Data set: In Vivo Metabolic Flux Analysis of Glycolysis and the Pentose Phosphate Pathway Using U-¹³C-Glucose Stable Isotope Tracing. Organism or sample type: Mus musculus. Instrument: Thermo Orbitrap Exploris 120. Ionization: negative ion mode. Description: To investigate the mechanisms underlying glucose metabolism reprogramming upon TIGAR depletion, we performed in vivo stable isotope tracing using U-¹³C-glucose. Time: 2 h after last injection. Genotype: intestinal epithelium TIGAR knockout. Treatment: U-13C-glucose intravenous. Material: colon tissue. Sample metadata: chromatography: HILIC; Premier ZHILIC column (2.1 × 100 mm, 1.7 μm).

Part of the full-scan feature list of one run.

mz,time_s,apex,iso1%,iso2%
116.929,2,1.5e7,-,-
116.929,7,1.5e7,-,-
116.929,9,1.5e7,-,-
116.929,18,1.4e7,-,-
489.278,20,3.0e6,34,-
473.283,20,6.5e7,31,5
573.208,20,4.7e6,35,-
235.974,20,3.0e6,-,-
374.245,21,2.2e7,24,3
465.304,21,1.0e7,31,5
437.291,21,6.5e6,32,10
439.306,21,4.4e6,28,-
867.517,21,3.2e6,-,-
116.929,21,1.7e7,-,-
205.160,21,5.3e6,15,-
238.037,21,3.2e6,11,-
965.427,21,3.0e6,63,-
357.280,21,1.0e7,27,-
359.295,21,6.8e6,23,-
333.280,21,8.3e6,26,-
817.503,21,4.3e6,54,-
309.280,22,9.9e6,24,-
865.502,22,8.1e6,60,-
339.200,22,5.3e6,17,-
295.264,22,3.2e6,-,-
841.502,22,3.1e6,61,-
843.518,22,3.0e6,51,-
819.519,22,3.0e6,58,24
305.249,22,4.2e8,22,2
331.264,22,1.5e8,24,3
329.249,22,1.0e8,23,2
283.264,22,9.4e7,20,3
307.264,22,4.3e7,22,-
325.184,22,9.6e6,12,-
223.028,22,8.9e6,-,-
134.895,22,6.8e6,-,-
355.264,22,4.3e6,36,-
158.939,22,3.8e6,-,-
283.243,22,2.3e7,25,5
840.576,23,5.0e6,54,-
155.027,23,3.4e6,-,-
842.592,23,3.0e6,54,-
281.249,23,4.3e8,20,2
303.233,23,3.9e8,21,2
327.233,23,2.5e8,24,3
311.169,23,8.3e6,21,-
265.148,23,7.7e6,17,-
747.518,23,6.4e6,41,-
427.158,23,4.8e6,25,-
403.158,23,3.0e6,17,-
203.087,23,6.0e6,-,-
259.243,23,4.8e6,23,-
335.111,23,3.4e6,-,-
201.071,23,2.6e6,22,24
279.233,24,2.7e8,20,3
255.233,24,2.3e8,18,1
277.217,24,2.8e7,19,-
202.079,24,1.1e7,21,-
301.217,24,7.0e6,25,-
267.233,24,5.6e6,22,-
722.513,24,3.2e6,36,-
253.217,24,7.8e7,19,3
407.257,24,8.5e6,22,-
297.153,24,3.4e6,-,-
435.288,24,3.4e6,27,-
241.217,25,1.1e7,15,-
227.202,25,2.4e7,16,2
271.228,25,5.2e6,-,-
251.202,25,3.5e6,26,-
299.259,25,3.0e6,24,-
319.228,25,6.8e6,20,-
409.272,25,5.2e6,24,-
225.186,25,4.3e6,13,-
297.244,25,3.3e6,22,-
816.576,25,3.0e6,-,-
171.139,26,4.3e6,12,-
269.212,26,4.2e6,21,-
295.228,26,4.0e6,23,-
199.170,26,3.7e6,13,-
223.170,26,3.5e6,18,-
279.197,27,3.6e6,16,-
241.073,28,4.8e6,10,-
118.993,28,1.2e7,2,-
162.982,29,3.7e6,-,-
215.002,29,3.1e6,9,-
171.139,29,2.9e6,12,-
70.030,29,4.6e6,-,-
293.176,30,3.9e6,18,-
528.273,31,6.2e6,-,-
583.381,31,1.1e7,19,4
157.123,31,6.2e6,12,-
187.007,31,4.8e6,-,-
885.550,31,3.1e6,54,24
351.218,31,2.9e6,-,-
508.341,31,2.8e6,26,-
582.378,32,3.8e7,-,-
157.123,32,4.8e6,15,-
333.207,32,3.2e6,-,-
509.289,32,2.9e6,26,-
134.895,32,5.7e6,-,-
